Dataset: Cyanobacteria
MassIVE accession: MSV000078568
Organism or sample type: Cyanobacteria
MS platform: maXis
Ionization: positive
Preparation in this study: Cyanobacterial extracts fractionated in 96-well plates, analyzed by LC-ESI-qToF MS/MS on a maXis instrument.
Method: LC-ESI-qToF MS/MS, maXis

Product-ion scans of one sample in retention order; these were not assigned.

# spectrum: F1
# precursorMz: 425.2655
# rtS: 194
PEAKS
223.129 (rel. 12)
237.073 (rel. 81)
247.128 (rel. 26)
249.147 (rel. 9)
321.164 (rel. 15)
379.172 (rel. 100)
380.173 (rel. 35)
381.175 (rel. 9)
407.201 (rel. 16)
423.198 (rel. 13)

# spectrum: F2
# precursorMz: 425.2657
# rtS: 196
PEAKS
189.094 (rel. 13)
237.072 (rel. 42)
238.075 (rel. 12)
247.127 (rel. 21)
351.179 (rel. 14)
352.177 (rel. 12)
379.173 (rel. 100)
380.174 (rel. 34)
380.207 (rel. 13)
407.208 (rel. 13)

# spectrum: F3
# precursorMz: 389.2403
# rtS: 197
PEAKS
115.052 (rel. 33)
119.087 (rel. 37)
131.085 (rel. 44)
155.104 (rel. 34)
195.138 (rel. 34)
233.116 (rel. 42)
291.190 (rel. 71)
319.229 (rel. 62)
337.234 (rel. 100)
387.175 (rel. 38)

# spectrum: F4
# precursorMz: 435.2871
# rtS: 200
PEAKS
211.062 (rel. 21)
257.149 (rel. 27)
303.159 (rel. 26)
347.144 (rel. 22)
349.167 (rel. 20)
361.245 (rel. 25)
387.174 (rel. 31)
390.188 (rel. 33)
417.228 (rel. 23)
433.221 (rel. 100)

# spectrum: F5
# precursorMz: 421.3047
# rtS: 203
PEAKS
181.085 (rel. 24)
237.072 (rel. 40)
249.108 (rel. 27)
249.148 (rel. 26)
305.132 (rel. 26)
317.129 (rel. 32)
319.164 (rel. 34)
343.239 (rel. 25)
379.168 (rel. 100)
419.239 (rel. 68)

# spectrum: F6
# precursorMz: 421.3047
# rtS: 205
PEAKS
149.094 (rel. 23)
237.073 (rel. 28)
247.134 (rel. 23)
266.170 (rel. 25)
305.135 (rel. 46)
306.665 (rel. 23)
373.207 (rel. 23)
379.171 (rel. 100)
419.204 (rel. 30)
419.240 (rel. 85)

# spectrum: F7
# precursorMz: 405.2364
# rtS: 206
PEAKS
133.107 (rel. 42)
163.077 (rel. 39)
175.153 (rel. 50)
179.072 (rel. 40)
259.092 (rel. 56)
335.217 (rel. 47)
389.193 (rel. 71)
391.216 (rel. 45)
403.203 (rel. 53)
403.241 (rel. 100)

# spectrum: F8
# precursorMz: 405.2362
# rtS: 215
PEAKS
181.072 (rel. 32)
221.017 (rel. 33)
223.129 (rel. 62)
241.117 (rel. 44)
305.168 (rel. 33)
325.108 (rel. 35)
363.179 (rel. 66)
389.193 (rel. 100)
403.176 (rel. 35)
403.246 (rel. 35)

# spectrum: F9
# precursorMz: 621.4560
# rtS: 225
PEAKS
211.046 (rel. 63)
243.040 (rel. 60)
261.149 (rel. 67)
264.161 (rel. 61)
428.904 (rel. 72)
433.847 (rel. 66)
449.435 (rel. 63)
462.363 (rel. 62)
463.248 (rel. 100)
485.799 (rel. 63)

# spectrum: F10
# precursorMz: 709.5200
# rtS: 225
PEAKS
51.923 (rel. 56)
139.034 (rel. 61)
212.009 (rel. 56)
305.185 (rel. 60)
341.208 (rel. 61)
357.173 (rel. 66)
359.220 (rel. 82)
361.205 (rel. 100)
437.193 (rel. 99)
587.358 (rel. 61)

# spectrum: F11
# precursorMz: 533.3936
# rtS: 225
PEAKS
109.098 (rel. 79)
133.042 (rel. 85)
175.153 (rel. 85)
198.118 (rel. 88)
211.074 (rel. 100)
218.043 (rel. 81)
220.107 (rel. 88)
269.103 (rel. 76)
294.130 (rel. 96)
531.177 (rel. 99)

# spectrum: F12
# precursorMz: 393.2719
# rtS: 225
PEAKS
194.126 (rel. 19)
205.082 (rel. 80)
249.145 (rel. 57)
250.149 (rel. 38)
347.184 (rel. 100)
348.188 (rel. 43)
375.213 (rel. 39)
376.221 (rel. 33)
377.229 (rel. 32)
391.209 (rel. 83)

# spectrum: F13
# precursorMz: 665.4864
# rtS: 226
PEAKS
179.033 (rel. 41)
283.107 (rel. 45)
302.090 (rel. 39)
313.178 (rel. 52)
334.122 (rel. 36)
343.233 (rel. 51)
398.231 (rel. 47)
437.197 (rel. 100)
454.180 (rel. 36)
518.985 (rel. 36)

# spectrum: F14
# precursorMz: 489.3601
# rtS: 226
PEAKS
150.065 (rel. 60)
163.115 (rel. 57)
163.965 (rel. 62)
247.133 (rel. 62)
271.143 (rel. 65)
335.229 (rel. 56)
376.211 (rel. 53)
442.248 (rel. 59)
444.207 (rel. 56)
487.195 (rel. 100)

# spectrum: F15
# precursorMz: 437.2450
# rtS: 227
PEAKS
185.077 (rel. 23)
205.128 (rel. 23)
206.083 (rel. 23)
253.179 (rel. 23)
283.764 (rel. 29)
305.170 (rel. 46)
347.149 (rel. 30)
349.160 (rel. 28)
359.229 (rel. 28)
435.233 (rel. 100)

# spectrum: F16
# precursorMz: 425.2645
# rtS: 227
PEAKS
185.151 (rel. 36)
223.131 (rel. 100)
225.071 (rel. 31)
237.072 (rel. 74)
238.075 (rel. 31)
263.089 (rel. 29)
343.222 (rel. 35)
345.160 (rel. 34)
365.186 (rel. 35)
379.174 (rel. 45)

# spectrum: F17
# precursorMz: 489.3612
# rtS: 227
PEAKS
111.115 (rel. 76)
169.051 (rel. 70)
173.052 (rel. 83)
196.090 (rel. 77)
322.153 (rel. 77)
331.183 (rel. 100)
344.037 (rel. 76)
364.198 (rel. 81)
455.203 (rel. 71)
487.194 (rel. 81)

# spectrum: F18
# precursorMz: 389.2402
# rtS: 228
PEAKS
135.047 (rel. 100)
153.088 (rel. 87)
205.082 (rel. 96)
216.070 (rel. 76)
235.124 (rel. 87)
237.112 (rel. 82)
320.227 (rel. 77)
346.169 (rel. 78)
347.186 (rel. 93)
375.208 (rel. 86)

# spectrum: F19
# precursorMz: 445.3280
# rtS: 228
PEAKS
149.080 (rel. 33)
196.115 (rel. 35)
201.095 (rel. 37)
249.149 (rel. 43)
273.110 (rel. 38)
279.121 (rel. 35)
375.212 (rel. 100)
376.211 (rel. 36)
443.202 (rel. 56)
443.242 (rel. 64)

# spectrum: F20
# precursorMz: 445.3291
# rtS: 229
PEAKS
163.049 (rel. 68)
175.041 (rel. 65)
187.997 (rel. 65)
262.122 (rel. 74)
297.100 (rel. 68)
326.939 (rel. 72)
331.163 (rel. 76)
360.204 (rel. 68)
375.214 (rel. 100)
378.245 (rel. 65)

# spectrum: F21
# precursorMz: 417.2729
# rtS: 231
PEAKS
119.086 (rel. 49)
135.079 (rel. 50)
303.158 (rel. 38)
337.178 (rel. 32)
369.162 (rel. 35)
370.164 (rel. 40)
373.199 (rel. 39)
399.215 (rel. 34)
415.207 (rel. 100)
415.283 (rel. 37)

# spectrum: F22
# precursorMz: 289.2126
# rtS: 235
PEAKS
123.116 (rel. 14)
159.117 (rel. 14)
177.124 (rel. 20)
191.141 (rel. 100)
192.148 (rel. 20)
253.157 (rel. 16)
261.181 (rel. 31)
270.231 (rel. 19)
273.218 (rel. 17)
285.063 (rel. 15)

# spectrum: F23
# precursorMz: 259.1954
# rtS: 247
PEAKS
91.057 (rel. 47)
109.103 (rel. 68)
151.109 (rel. 50)
153.066 (rel. 49)
181.119 (rel. 70)
190.094 (rel. 47)
196.097 (rel. 48)
232.182 (rel. 52)
240.273 (rel. 53)
257.190 (rel. 100)

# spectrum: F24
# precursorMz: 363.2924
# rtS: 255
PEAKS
133.073 (rel. 8)
163.075 (rel. 11)
185.150 (rel. 9)
286.308 (rel. 11)
291.231 (rel. 12)
343.231 (rel. 11)
344.282 (rel. 9)
345.247 (rel. 11)
346.261 (rel. 9)
361.199 (rel. 100)

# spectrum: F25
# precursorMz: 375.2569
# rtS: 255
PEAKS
137.101 (rel. 33)
163.116 (rel. 28)
198.946 (rel. 28)
249.146 (rel. 51)
289.145 (rel. 28)
299.142 (rel. 28)
300.917 (rel. 34)
333.121 (rel. 28)
359.225 (rel. 28)
373.198 (rel. 100)

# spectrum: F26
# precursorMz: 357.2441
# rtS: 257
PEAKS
110.032 (rel. 5)
214.095 (rel. 14)
285.146 (rel. 7)
292.200 (rel. 5)
297.183 (rel. 8)
299.162 (rel. 8)
325.177 (rel. 100)
326.181 (rel. 28)
327.183 (rel. 5)
339.192 (rel. 17)

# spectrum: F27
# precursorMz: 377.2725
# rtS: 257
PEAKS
119.087 (rel. 10)
145.099 (rel. 17)
223.129 (rel. 13)
263.080 (rel. 10)
275.161 (rel. 14)
283.207 (rel. 13)
293.173 (rel. 12)
317.208 (rel. 13)
343.228 (rel. 10)
375.214 (rel. 100)

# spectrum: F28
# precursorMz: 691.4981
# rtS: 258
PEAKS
189.061 (rel. 9)
301.124 (rel. 12)
325.174 (rel. 76)
326.181 (rel. 29)
327.190 (rel. 9)
355.190 (rel. 12)
357.201 (rel. 100)
358.205 (rel. 23)
361.196 (rel. 9)
375.214 (rel. 17)

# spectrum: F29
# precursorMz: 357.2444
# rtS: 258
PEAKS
193.123 (rel. 5)
201.147 (rel. 4)
214.095 (rel. 9)
241.117 (rel. 4)
270.157 (rel. 5)
285.148 (rel. 5)
325.177 (rel. 100)
326.180 (rel. 16)
339.194 (rel. 13)
340.200 (rel. 5)

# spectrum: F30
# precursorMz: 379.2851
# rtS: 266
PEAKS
131.084 (rel. 9)
147.074 (rel. 9)
205.163 (rel. 9)
259.098 (rel. 9)
283.209 (rel. 12)
289.173 (rel. 12)
333.206 (rel. 12)
333.253 (rel. 9)
339.186 (rel. 11)
377.230 (rel. 100)

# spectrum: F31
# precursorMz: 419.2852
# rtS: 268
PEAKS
131.045 (rel. 27)
177.059 (rel. 20)
183.068 (rel. 23)
219.137 (rel. 20)
287.163 (rel. 30)
315.152 (rel. 47)
331.145 (rel. 22)
353.138 (rel. 20)
357.235 (rel. 27)
417.223 (rel. 100)

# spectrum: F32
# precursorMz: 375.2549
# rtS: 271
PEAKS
109.101 (rel. 9)
134.106 (rel. 7)
149.091 (rel. 9)
223.131 (rel. 12)
301.173 (rel. 8)
315.159 (rel. 8)
327.161 (rel. 9)
333.207 (rel. 7)
357.203 (rel. 11)
373.199 (rel. 100)

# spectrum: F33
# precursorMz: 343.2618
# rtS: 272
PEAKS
110.057 (rel. 24)
145.100 (rel. 18)
147.115 (rel. 19)
173.128 (rel. 19)
191.144 (rel. 46)
285.220 (rel. 18)
311.195 (rel. 37)
325.213 (rel. 100)
326.217 (rel. 33)
341.177 (rel. 28)

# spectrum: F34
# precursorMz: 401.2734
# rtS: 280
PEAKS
157.103 (rel. 41)
172.124 (rel. 35)
255.170 (rel. 37)
303.173 (rel. 40)
320.237 (rel. 45)
369.204 (rel. 77)
370.205 (rel. 56)
381.201 (rel. 48)
384.228 (rel. 38)
399.213 (rel. 100)

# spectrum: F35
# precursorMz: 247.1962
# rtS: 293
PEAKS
107.086 (rel. 62)
121.114 (rel. 57)
133.105 (rel. 57)
135.117 (rel. 100)
145.102 (rel. 55)
161.132 (rel. 77)
183.074 (rel. 66)
185.139 (rel. 62)
229.158 (rel. 56)
229.195 (rel. 78)

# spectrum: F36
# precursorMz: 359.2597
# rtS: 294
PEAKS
146.112 (rel. 35)
153.052 (rel. 36)
238.153 (rel. 33)
270.159 (rel. 79)
295.126 (rel. 33)
317.207 (rel. 37)
329.218 (rel. 32)
357.144 (rel. 51)
357.202 (rel. 100)
357.255 (rel. 35)

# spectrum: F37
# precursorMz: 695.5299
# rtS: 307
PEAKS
95.085 (rel. 5)
341.212 (rel. 8)
343.224 (rel. 7)
359.218 (rel. 100)
360.220 (rel. 32)
361.228 (rel. 25)
363.214 (rel. 9)
375.209 (rel. 8)
416.197 (rel. 6)
461.197 (rel. 5)

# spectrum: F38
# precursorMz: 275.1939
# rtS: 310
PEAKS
137.058 (rel. 100)
177.125 (rel. 55)
191.082 (rel. 42)
221.204 (rel. 41)
231.169 (rel. 47)
244.211 (rel. 45)
255.108 (rel. 45)
260.231 (rel. 40)
273.147 (rel. 83)
275.192 (rel. 92)

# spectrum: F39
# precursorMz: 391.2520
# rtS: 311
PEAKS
181.084 (rel. 73)
217.082 (rel. 47)
223.131 (rel. 68)
235.135 (rel. 57)
291.157 (rel. 49)
295.166 (rel. 41)
305.132 (rel. 100)
347.181 (rel. 55)
374.204 (rel. 41)
389.195 (rel. 41)

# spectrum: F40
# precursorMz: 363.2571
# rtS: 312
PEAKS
130.885 (rel. 16)
141.073 (rel. 16)
145.062 (rel. 21)
193.123 (rel. 19)
204.145 (rel. 17)
225.167 (rel. 16)
252.195 (rel. 17)
280.172 (rel. 17)
284.129 (rel. 16)
361.237 (rel. 100)

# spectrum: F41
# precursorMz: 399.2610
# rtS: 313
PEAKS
145.103 (rel. 62)
187.158 (rel. 59)
247.205 (rel. 62)
267.133 (rel. 100)
268.131 (rel. 79)
323.216 (rel. 61)
341.202 (rel. 67)
347.170 (rel. 57)
355.181 (rel. 77)
397.714 (rel. 53)

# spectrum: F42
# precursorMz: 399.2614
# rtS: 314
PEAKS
133.068 (rel. 49)
153.086 (rel. 50)
163.115 (rel. 43)
239.135 (rel. 50)
267.137 (rel. 100)
317.210 (rel. 55)
341.202 (rel. 90)
355.191 (rel. 54)
369.197 (rel. 45)
396.168 (rel. 45)

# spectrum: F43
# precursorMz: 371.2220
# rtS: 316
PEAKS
157.115 (rel. 29)
223.130 (rel. 26)
235.240 (rel. 23)
251.043 (rel. 21)
289.181 (rel. 78)
290.182 (rel. 26)
328.189 (rel. 24)
329.169 (rel. 100)
352.159 (rel. 24)
369.159 (rel. 30)

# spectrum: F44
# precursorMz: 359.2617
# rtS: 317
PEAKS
99.027 (rel. 25)
129.074 (rel. 25)
177.092 (rel. 23)
188.074 (rel. 25)
216.129 (rel. 24)
221.112 (rel. 24)
235.130 (rel. 38)
289.174 (rel. 100)
302.239 (rel. 24)
357.206 (rel. 51)

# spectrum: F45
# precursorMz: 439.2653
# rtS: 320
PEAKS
148.980 (rel. 79)
156.037 (rel. 68)
167.103 (rel. 81)
206.051 (rel. 67)
290.110 (rel. 71)
372.154 (rel. 68)
377.219 (rel. 67)
421.363 (rel. 72)
437.253 (rel. 79)
439.263 (rel. 100)

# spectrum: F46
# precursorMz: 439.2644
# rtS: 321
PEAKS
240.123 (rel. 51)
277.179 (rel. 49)
301.170 (rel. 57)
352.226 (rel. 46)
356.154 (rel. 47)
359.221 (rel. 100)
374.237 (rel. 49)
378.259 (rel. 54)
388.426 (rel. 46)
399.206 (rel. 46)

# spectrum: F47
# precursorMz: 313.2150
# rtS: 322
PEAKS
93.057 (rel. 65)
113.059 (rel. 65)
137.061 (rel. 72)
209.145 (rel. 57)
247.083 (rel. 72)
248.847 (rel. 60)
250.104 (rel. 62)
277.109 (rel. 100)
311.205 (rel. 78)
311.239 (rel. 79)

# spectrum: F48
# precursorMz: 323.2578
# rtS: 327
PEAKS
123.118 (rel. 49)
152.017 (rel. 45)
199.129 (rel. 61)
245.155 (rel. 50)
267.912 (rel. 46)
275.160 (rel. 50)
275.201 (rel. 100)
277.180 (rel. 66)
295.715 (rel. 44)
305.211 (rel. 50)

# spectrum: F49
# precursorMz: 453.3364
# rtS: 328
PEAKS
191.106 (rel. 52)
235.132 (rel. 40)
279.156 (rel. 68)
280.163 (rel. 82)
281.142 (rel. 35)
307.189 (rel. 98)
308.196 (rel. 58)
309.201 (rel. 100)
436.283 (rel. 34)
451.288 (rel. 33)

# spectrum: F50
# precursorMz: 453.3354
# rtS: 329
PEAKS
167.072 (rel. 33)
263.161 (rel. 27)
307.188 (rel. 60)
308.197 (rel. 91)
309.202 (rel. 100)
312.751 (rel. 24)
335.149 (rel. 40)
338.205 (rel. 29)
386.191 (rel. 28)
450.284 (rel. 35)

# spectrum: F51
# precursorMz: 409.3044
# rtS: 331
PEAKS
195.091 (rel. 30)
249.111 (rel. 44)
279.157 (rel. 100)
280.168 (rel. 52)
281.169 (rel. 58)
287.236 (rel. 28)
313.176 (rel. 33)
329.243 (rel. 30)
371.164 (rel. 33)
407.235 (rel. 63)

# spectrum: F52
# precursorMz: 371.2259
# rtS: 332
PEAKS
227.145 (rel. 7)
228.073 (rel. 12)
291.145 (rel. 8)
311.201 (rel. 8)
313.137 (rel. 7)
339.158 (rel. 100)
340.159 (rel. 18)
353.172 (rel. 14)
353.266 (rel. 9)
354.170 (rel. 11)

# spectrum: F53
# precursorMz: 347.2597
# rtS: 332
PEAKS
110.977 (rel. 44)
147.090 (rel. 37)
185.100 (rel. 37)
197.128 (rel. 37)
233.145 (rel. 41)
286.149 (rel. 41)
298.181 (rel. 41)
304.016 (rel. 35)
345.203 (rel. 100)
345.267 (rel. 45)

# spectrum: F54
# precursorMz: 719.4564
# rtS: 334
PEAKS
291.156 (rel. 9)
339.158 (rel. 30)
340.158 (rel. 36)
347.219 (rel. 27)
348.223 (rel. 15)
371.182 (rel. 100)
372.186 (rel. 38)
373.195 (rel. 9)
375.208 (rel. 8)
394.223 (rel. 8)

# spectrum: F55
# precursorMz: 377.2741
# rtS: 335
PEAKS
136.989 (rel. 7)
223.130 (rel. 11)
235.132 (rel. 10)
281.930 (rel. 7)
289.174 (rel. 19)
295.182 (rel. 9)
313.177 (rel. 10)
317.218 (rel. 7)
361.230 (rel. 8)
375.214 (rel. 100)

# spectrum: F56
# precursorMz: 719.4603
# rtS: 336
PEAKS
221.115 (rel. 7)
263.156 (rel. 8)
339.157 (rel. 36)
347.223 (rel. 21)
348.229 (rel. 12)
371.180 (rel. 100)
372.181 (rel. 22)
373.192 (rel. 8)
375.211 (rel. 18)
394.228 (rel. 8)

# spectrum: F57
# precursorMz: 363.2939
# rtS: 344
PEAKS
155.084 (rel. 17)
161.098 (rel. 16)
187.158 (rel. 19)
223.097 (rel. 17)
241.159 (rel. 29)
252.290 (rel. 19)
265.178 (rel. 95)
266.178 (rel. 47)
331.078 (rel. 18)
361.236 (rel. 100)

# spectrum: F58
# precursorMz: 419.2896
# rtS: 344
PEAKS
262.165 (rel. 29)
287.164 (rel. 35)
315.158 (rel. 30)
357.200 (rel. 39)
359.214 (rel. 36)
375.167 (rel. 29)
375.215 (rel. 100)
401.228 (rel. 75)
417.172 (rel. 39)
417.219 (rel. 50)

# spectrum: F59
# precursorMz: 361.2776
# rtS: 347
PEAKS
241.154 (rel. 37)
265.176 (rel. 100)
281.173 (rel. 57)
286.158 (rel. 29)
313.175 (rel. 29)
321.083 (rel. 57)
323.080 (rel. 32)
346.255 (rel. 33)
359.181 (rel. 54)
359.219 (rel. 48)

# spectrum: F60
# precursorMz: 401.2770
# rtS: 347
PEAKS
115.052 (rel. 22)
137.026 (rel. 21)
165.131 (rel. 20)
192.045 (rel. 21)
221.109 (rel. 24)
225.187 (rel. 20)
247.058 (rel. 25)
327.150 (rel. 28)
353.168 (rel. 27)
399.213 (rel. 100)

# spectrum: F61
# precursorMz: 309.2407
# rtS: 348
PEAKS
119.085 (rel. 41)
131.080 (rel. 40)
161.131 (rel. 48)
165.991 (rel. 40)
177.092 (rel. 62)
199.080 (rel. 42)
201.089 (rel. 48)
230.972 (rel. 45)
265.183 (rel. 41)
307.189 (rel. 100)

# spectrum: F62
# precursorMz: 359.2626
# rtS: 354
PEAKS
135.080 (rel. 4)
241.169 (rel. 4)
249.177 (rel. 5)
281.171 (rel. 4)
303.201 (rel. 4)
316.286 (rel. 4)
321.082 (rel. 5)
329.187 (rel. 4)
330.227 (rel. 4)
357.203 (rel. 100)

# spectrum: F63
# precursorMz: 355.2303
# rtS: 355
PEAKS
141.087 (rel. 65)
168.090 (rel. 67)
191.145 (rel. 74)
227.120 (rel. 79)
251.163 (rel. 68)
278.183 (rel. 71)
313.170 (rel. 77)
321.237 (rel. 88)
353.168 (rel. 100)
355.231 (rel. 77)

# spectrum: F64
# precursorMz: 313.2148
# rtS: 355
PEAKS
109.063 (rel. 63)
139.109 (rel. 62)
165.124 (rel. 100)
177.171 (rel. 42)
193.125 (rel. 44)
249.145 (rel. 37)
265.174 (rel. 56)
271.087 (rel. 38)
272.285 (rel. 35)
283.140 (rel. 34)

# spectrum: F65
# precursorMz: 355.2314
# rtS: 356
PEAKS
125.093 (rel. 60)
173.137 (rel. 43)
201.092 (rel. 44)
233.149 (rel. 55)
253.175 (rel. 43)
275.201 (rel. 100)
279.193 (rel. 77)
321.238 (rel. 84)
335.215 (rel. 82)
353.168 (rel. 50)

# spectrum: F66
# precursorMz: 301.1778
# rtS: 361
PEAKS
91.052 (rel. 65)
93.072 (rel. 54)
127.077 (rel. 58)
143.088 (rel. 100)
155.141 (rel. 55)
157.095 (rel. 54)
187.141 (rel. 57)
189.013 (rel. 62)
201.128 (rel. 59)
245.077 (rel. 90)

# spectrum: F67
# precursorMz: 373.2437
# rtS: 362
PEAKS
91.052 (rel. 67)
186.998 (rel. 46)
281.108 (rel. 46)
287.164 (rel. 51)
293.205 (rel. 93)
297.190 (rel. 51)
329.176 (rel. 86)
371.163 (rel. 100)
371.218 (rel. 74)
371.283 (rel. 50)

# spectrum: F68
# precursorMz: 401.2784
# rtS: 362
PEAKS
155.044 (rel. 16)
177.088 (rel. 22)
219.095 (rel. 18)
269.149 (rel. 19)
301.140 (rel. 100)
302.145 (rel. 22)
362.917 (rel. 20)
381.113 (rel. 23)
383.222 (rel. 18)
399.210 (rel. 20)

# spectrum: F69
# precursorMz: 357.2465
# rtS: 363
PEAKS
99.051 (rel. 32)
166.042 (rel. 34)
189.139 (rel. 38)
239.110 (rel. 37)
251.289 (rel. 42)
253.131 (rel. 35)
259.191 (rel. 36)
265.177 (rel. 32)
275.198 (rel. 53)
301.148 (rel. 100)

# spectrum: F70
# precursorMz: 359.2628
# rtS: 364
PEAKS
119.087 (rel. 31)
133.104 (rel. 34)
173.092 (rel. 31)
175.106 (rel. 32)
228.168 (rel. 39)
253.822 (rel. 35)
279.195 (rel. 31)
280.060 (rel. 48)
301.139 (rel. 48)
357.203 (rel. 100)

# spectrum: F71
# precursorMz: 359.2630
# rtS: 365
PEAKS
220.964 (rel. 9)
246.980 (rel. 8)
263.049 (rel. 13)
299.126 (rel. 8)
301.141 (rel. 27)
302.143 (rel. 23)
315.200 (rel. 8)
336.132 (rel. 8)
341.211 (rel. 12)
357.204 (rel. 100)

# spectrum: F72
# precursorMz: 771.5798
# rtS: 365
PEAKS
191.153 (rel. 39)
288.920 (rel. 58)
336.125 (rel. 47)
345.174 (rel. 38)
401.228 (rel. 100)
403.216 (rel. 38)
462.183 (rel. 38)
463.266 (rel. 38)
485.256 (rel. 38)
569.000 (rel. 39)

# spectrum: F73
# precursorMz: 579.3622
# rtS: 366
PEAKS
170.105 (rel. 3)
187.117 (rel. 3)
245.080 (rel. 5)
291.190 (rel. 4)
299.199 (rel. 13)
300.818 (rel. 3)
301.140 (rel. 100)
302.144 (rel. 20)
303.146 (rel. 5)
536.233 (rel. 3)

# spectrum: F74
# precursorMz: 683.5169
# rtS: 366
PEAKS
222.158 (rel. 47)
256.297 (rel. 48)
291.148 (rel. 47)
301.141 (rel. 47)
307.184 (rel. 47)
359.217 (rel. 54)
394.110 (rel. 48)
401.229 (rel. 100)
402.229 (rel. 99)
403.239 (rel. 96)

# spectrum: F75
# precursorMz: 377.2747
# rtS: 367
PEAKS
106.078 (rel. 9)
117.067 (rel. 9)
184.994 (rel. 12)
186.996 (rel. 9)
279.157 (rel. 20)
301.139 (rel. 100)
302.141 (rel. 9)
331.186 (rel. 10)
361.237 (rel. 16)
375.209 (rel. 16)

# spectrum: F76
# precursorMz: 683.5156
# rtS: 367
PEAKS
223.126 (rel. 72)
224.137 (rel. 45)
236.052 (rel. 41)
265.177 (rel. 39)
305.189 (rel. 43)
321.966 (rel. 39)
359.221 (rel. 70)
401.226 (rel. 100)
479.874 (rel. 41)
549.184 (rel. 42)

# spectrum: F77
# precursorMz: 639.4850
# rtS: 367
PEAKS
299.202 (rel. 16)
301.140 (rel. 31)
302.147 (rel. 16)
335.148 (rel. 14)
337.162 (rel. 13)
359.220 (rel. 100)
360.226 (rel. 17)
361.235 (rel. 49)
363.250 (rel. 17)
481.034 (rel. 16)

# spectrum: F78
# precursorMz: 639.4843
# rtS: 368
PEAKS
279.056 (rel. 20)
303.190 (rel. 27)
333.204 (rel. 17)
359.220 (rel. 100)
360.222 (rel. 30)
361.232 (rel. 55)
362.235 (rel. 25)
363.165 (rel. 14)
363.255 (rel. 20)
553.302 (rel. 16)

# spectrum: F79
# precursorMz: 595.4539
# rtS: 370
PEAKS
199.093 (rel. 61)
289.185 (rel. 93)
301.141 (rel. 51)
315.195 (rel. 71)
316.195 (rel. 96)
317.114 (rel. 100)
318.115 (rel. 48)
318.178 (rel. 63)
321.207 (rel. 59)
509.280 (rel. 54)

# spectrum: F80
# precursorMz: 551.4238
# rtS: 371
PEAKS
135.125 (rel. 64)
272.878 (rel. 56)
277.145 (rel. 52)
277.175 (rel. 55)
301.141 (rel. 100)
348.185 (rel. 58)
361.241 (rel. 48)
368.183 (rel. 53)
414.723 (rel. 70)
435.870 (rel. 53)

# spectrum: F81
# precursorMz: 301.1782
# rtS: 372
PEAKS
59.973 (rel. 40)
109.077 (rel. 48)
132.093 (rel. 41)
163.117 (rel. 39)
237.175 (rel. 46)
258.279 (rel. 60)
260.078 (rel. 41)
269.226 (rel. 50)
281.111 (rel. 46)
299.200 (rel. 100)

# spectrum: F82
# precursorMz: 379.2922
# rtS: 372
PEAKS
191.103 (rel. 68)
249.146 (rel. 26)
291.156 (rel. 100)
292.164 (rel. 17)
301.139 (rel. 52)
302.142 (rel. 15)
303.190 (rel. 17)
331.185 (rel. 23)
361.237 (rel. 27)
377.228 (rel. 26)

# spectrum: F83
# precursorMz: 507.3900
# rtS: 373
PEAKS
97.066 (rel. 79)
123.014 (rel. 88)
199.095 (rel. 76)
259.112 (rel. 73)
281.104 (rel. 85)
325.212 (rel. 77)
364.899 (rel. 83)
395.172 (rel. 76)
412.178 (rel. 79)
485.982 (rel. 100)

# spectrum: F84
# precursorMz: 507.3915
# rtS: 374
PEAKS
111.043 (rel. 96)
163.010 (rel. 100)
173.053 (rel. 86)
185.948 (rel. 93)
262.097 (rel. 93)
327.171 (rel. 93)
355.155 (rel. 98)
395.869 (rel. 93)
432.251 (rel. 89)
487.281 (rel. 89)

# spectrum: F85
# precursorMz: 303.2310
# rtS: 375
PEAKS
301.141 (rel. 100)

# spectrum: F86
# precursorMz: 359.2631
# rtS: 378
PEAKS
229.119 (rel. 36)
230.124 (rel. 25)
311.161 (rel. 100)
311.217 (rel. 21)
315.199 (rel. 21)
319.710 (rel. 17)
321.208 (rel. 18)
327.088 (rel. 19)
341.207 (rel. 37)
357.205 (rel. 62)

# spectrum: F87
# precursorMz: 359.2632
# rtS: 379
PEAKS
143.072 (rel. 24)
183.147 (rel. 15)
248.159 (rel. 16)
280.124 (rel. 15)
301.142 (rel. 34)
311.163 (rel. 27)
312.162 (rel. 16)
330.165 (rel. 15)
357.202 (rel. 100)
359.263 (rel. 27)

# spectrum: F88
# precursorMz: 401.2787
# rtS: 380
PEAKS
49.981 (rel. 57)
157.107 (rel. 51)
170.053 (rel. 53)
252.147 (rel. 54)
269.151 (rel. 80)
279.136 (rel. 55)
299.167 (rel. 51)
301.141 (rel. 100)
333.199 (rel. 81)
399.243 (rel. 65)

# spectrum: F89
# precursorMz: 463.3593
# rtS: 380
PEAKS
127.036 (rel. 100)
156.075 (rel. 91)
183.097 (rel. 75)
200.096 (rel. 77)
203.108 (rel. 75)
237.031 (rel. 80)
247.123 (rel. 74)
386.252 (rel. 75)
460.327 (rel. 75)
461.292 (rel. 88)

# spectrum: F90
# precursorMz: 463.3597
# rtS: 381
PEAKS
111.047 (rel. 34)
112.050 (rel. 33)
199.098 (rel. 37)
263.155 (rel. 33)
338.174 (rel. 32)
365.169 (rel. 57)
369.203 (rel. 35)
377.210 (rel. 32)
385.230 (rel. 100)
400.001 (rel. 33)

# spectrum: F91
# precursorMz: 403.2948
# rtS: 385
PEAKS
234.123 (rel. 13)
243.166 (rel. 11)
244.166 (rel. 13)
271.177 (rel. 20)
302.146 (rel. 14)
303.150 (rel. 13)
323.216 (rel. 21)
355.706 (rel. 12)
368.292 (rel. 12)
401.231 (rel. 100)

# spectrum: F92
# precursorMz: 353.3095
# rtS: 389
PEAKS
121.064 (rel. 27)
229.124 (rel. 29)
231.098 (rel. 30)
235.203 (rel. 30)
245.917 (rel. 28)
253.146 (rel. 28)
279.191 (rel. 100)
291.199 (rel. 40)
293.209 (rel. 27)
339.196 (rel. 31)

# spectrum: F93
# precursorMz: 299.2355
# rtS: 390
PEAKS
142.082 (rel. 56)
145.117 (rel. 62)
149.096 (rel. 82)
159.099 (rel. 61)
163.142 (rel. 80)
169.104 (rel. 96)
177.166 (rel. 84)
211.155 (rel. 100)
223.170 (rel. 83)
237.191 (rel. 88)

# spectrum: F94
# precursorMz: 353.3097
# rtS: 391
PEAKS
183.145 (rel. 54)
185.132 (rel. 60)
195.135 (rel. 100)
239.162 (rel. 57)
243.108 (rel. 58)
273.135 (rel. 55)
279.194 (rel. 97)
304.234 (rel. 58)
323.263 (rel. 55)
351.253 (rel. 68)

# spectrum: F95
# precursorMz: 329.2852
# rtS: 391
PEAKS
159.116 (rel. 9)
160.087 (rel. 9)
161.958 (rel. 8)
166.974 (rel. 9)
178.995 (rel. 8)
183.122 (rel. 8)
246.720 (rel. 9)
264.177 (rel. 9)
268.166 (rel. 9)
327.230 (rel. 100)

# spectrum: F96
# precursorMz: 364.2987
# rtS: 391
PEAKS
135.081 (rel. 100)
209.064 (rel. 54)
217.159 (rel. 57)
227.903 (rel. 55)
235.172 (rel. 56)
245.206 (rel. 52)
250.154 (rel. 59)
322.202 (rel. 56)
361.235 (rel. 86)
362.240 (rel. 73)

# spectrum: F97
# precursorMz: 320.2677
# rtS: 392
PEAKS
125.048 (rel. 73)
184.089 (rel. 88)
197.078 (rel. 100)
220.101 (rel. 73)
225.094 (rel. 78)
228.192 (rel. 73)
277.225 (rel. 75)
298.201 (rel. 93)
309.196 (rel. 78)
318.212 (rel. 78)

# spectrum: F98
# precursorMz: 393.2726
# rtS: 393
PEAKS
223.131 (rel. 12)
275.162 (rel. 30)
279.193 (rel. 27)
280.168 (rel. 8)
289.177 (rel. 25)
336.187 (rel. 9)
347.217 (rel. 13)
351.172 (rel. 14)
391.189 (rel. 10)
391.245 (rel. 100)

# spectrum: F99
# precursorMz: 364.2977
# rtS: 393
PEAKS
151.076 (rel. 76)
163.147 (rel. 72)
171.116 (rel. 75)
241.080 (rel. 78)
249.189 (rel. 81)
257.199 (rel. 72)
286.313 (rel. 78)
301.217 (rel. 100)
325.719 (rel. 78)
341.683 (rel. 83)

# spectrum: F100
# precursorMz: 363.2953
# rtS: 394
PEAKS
171.113 (rel. 26)
226.952 (rel. 17)
249.026 (rel. 17)
253.010 (rel. 18)
279.197 (rel. 21)
301.067 (rel. 16)
315.190 (rel. 20)
317.212 (rel. 20)
321.202 (rel. 16)
361.235 (rel. 100)

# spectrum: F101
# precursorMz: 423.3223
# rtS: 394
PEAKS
165.092 (rel. 28)
168.983 (rel. 28)
265.168 (rel. 40)
279.157 (rel. 32)
307.189 (rel. 82)
308.192 (rel. 92)
309.203 (rel. 100)
405.256 (rel. 30)
420.276 (rel. 29)
421.259 (rel. 48)

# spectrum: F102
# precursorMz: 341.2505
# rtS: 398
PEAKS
127.119 (rel. 36)
165.082 (rel. 31)
177.129 (rel. 57)
214.808 (rel. 34)
273.142 (rel. 34)
277.224 (rel. 34)
301.141 (rel. 47)
317.171 (rel. 35)
321.243 (rel. 54)
339.193 (rel. 100)

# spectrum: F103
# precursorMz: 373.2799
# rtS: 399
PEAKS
122.071 (rel. 47)
123.082 (rel. 51)
143.089 (rel. 61)
241.157 (rel. 45)
284.174 (rel. 100)
285.183 (rel. 50)
288.147 (rel. 45)
333.137 (rel. 52)
341.954 (rel. 51)
371.172 (rel. 52)

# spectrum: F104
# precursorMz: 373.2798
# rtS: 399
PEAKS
203.103 (rel. 61)
223.081 (rel. 60)
229.161 (rel. 64)
235.899 (rel. 57)
243.131 (rel. 55)
258.285 (rel. 58)
282.063 (rel. 55)
284.178 (rel. 55)
329.179 (rel. 57)
371.165 (rel. 100)

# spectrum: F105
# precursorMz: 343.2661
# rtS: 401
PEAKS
201.121 (rel. 23)
243.133 (rel. 40)
244.138 (rel. 25)
269.190 (rel. 26)
283.203 (rel. 29)
311.197 (rel. 41)
325.214 (rel. 33)
326.217 (rel. 21)
341.209 (rel. 100)
341.263 (rel. 29)

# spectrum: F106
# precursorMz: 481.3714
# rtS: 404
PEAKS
119.087 (rel. 13)
121.061 (rel. 19)
221.151 (rel. 28)
249.929 (rel. 13)
265.171 (rel. 15)
307.188 (rel. 100)
308.193 (rel. 56)
309.200 (rel. 60)
385.231 (rel. 17)
407.217 (rel. 13)

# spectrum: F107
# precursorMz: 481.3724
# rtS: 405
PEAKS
165.094 (rel. 33)
176.034 (rel. 34)
213.126 (rel. 48)
221.151 (rel. 41)
236.141 (rel. 42)
307.187 (rel. 100)
308.192 (rel. 73)
308.944 (rel. 33)
309.201 (rel. 73)
385.249 (rel. 37)

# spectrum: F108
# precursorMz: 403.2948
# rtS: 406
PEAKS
273.147 (rel. 5)
274.119 (rel. 5)
301.141 (rel. 100)
302.143 (rel. 19)
303.147 (rel. 5)
345.201 (rel. 5)
370.238 (rel. 6)
385.232 (rel. 6)
401.226 (rel. 6)
401.275 (rel. 5)

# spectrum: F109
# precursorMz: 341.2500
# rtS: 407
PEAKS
106.072 (rel. 66)
119.087 (rel. 71)
158.016 (rel. 72)
163.112 (rel. 63)
166.083 (rel. 74)
289.124 (rel. 66)
294.218 (rel. 66)
298.183 (rel. 83)
309.175 (rel. 89)
322.245 (rel. 100)

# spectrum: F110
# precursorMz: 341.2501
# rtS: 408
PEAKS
115.037 (rel. 57)
132.096 (rel. 59)
134.097 (rel. 67)
161.052 (rel. 66)
163.112 (rel. 63)
168.825 (rel. 61)
181.147 (rel. 56)
221.064 (rel. 56)
263.156 (rel. 57)
339.199 (rel. 100)

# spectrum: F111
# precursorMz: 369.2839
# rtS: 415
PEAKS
191.131 (rel. 65)
205.084 (rel. 75)
221.092 (rel. 61)
245.129 (rel. 78)
275.195 (rel. 100)
292.167 (rel. 77)
324.223 (rel. 70)
325.101 (rel. 64)
354.331 (rel. 84)
367.285 (rel. 67)

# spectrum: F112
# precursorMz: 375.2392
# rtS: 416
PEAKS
165.132 (rel. 30)
191.103 (rel. 19)
205.024 (rel. 17)
245.116 (rel. 18)
295.222 (rel. 18)
299.156 (rel. 17)
318.207 (rel. 16)
323.138 (rel. 18)
373.235 (rel. 100)
373.279 (rel. 20)

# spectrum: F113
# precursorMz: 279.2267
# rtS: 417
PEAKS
109.099 (rel. 44)
149.094 (rel. 40)
150.141 (rel. 45)
171.145 (rel. 41)
189.185 (rel. 41)
205.107 (rel. 49)
207.132 (rel. 46)
214.887 (rel. 48)
243.092 (rel. 42)
279.230 (rel. 100)

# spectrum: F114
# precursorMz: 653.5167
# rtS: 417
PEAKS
226.947 (rel. 3)
317.208 (rel. 37)
318.211 (rel. 10)
329.206 (rel. 2)
335.216 (rel. 2)
345.239 (rel. 3)
359.219 (rel. 100)
360.222 (rel. 24)
361.226 (rel. 5)
361.283 (rel. 2)

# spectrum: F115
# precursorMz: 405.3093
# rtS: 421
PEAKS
271.129 (rel. 16)
303.156 (rel. 17)
307.198 (rel. 33)
358.200 (rel. 19)
385.238 (rel. 17)
386.241 (rel. 24)
387.250 (rel. 26)
388.256 (rel. 19)
389.201 (rel. 32)
403.249 (rel. 100)

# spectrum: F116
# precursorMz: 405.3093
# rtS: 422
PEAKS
223.127 (rel. 16)
251.163 (rel. 16)
301.144 (rel. 26)
302.147 (rel. 19)
307.190 (rel. 21)
319.167 (rel. 18)
387.245 (rel. 48)
389.197 (rel. 45)
390.204 (rel. 20)
403.247 (rel. 100)

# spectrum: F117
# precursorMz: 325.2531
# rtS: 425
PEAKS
149.133 (rel. 38)
185.143 (rel. 21)
221.113 (rel. 20)
277.179 (rel. 100)
278.183 (rel. 43)
279.185 (rel. 20)
282.160 (rel. 20)
286.312 (rel. 20)
286.842 (rel. 24)
323.215 (rel. 23)

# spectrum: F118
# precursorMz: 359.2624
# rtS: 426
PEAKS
161.146 (rel. 76)
165.090 (rel. 72)
233.112 (rel. 100)
295.127 (rel. 71)
330.205 (rel. 72)
339.253 (rel. 75)
344.225 (rel. 87)
350.917 (rel. 73)
357.144 (rel. 97)
357.201 (rel. 81)
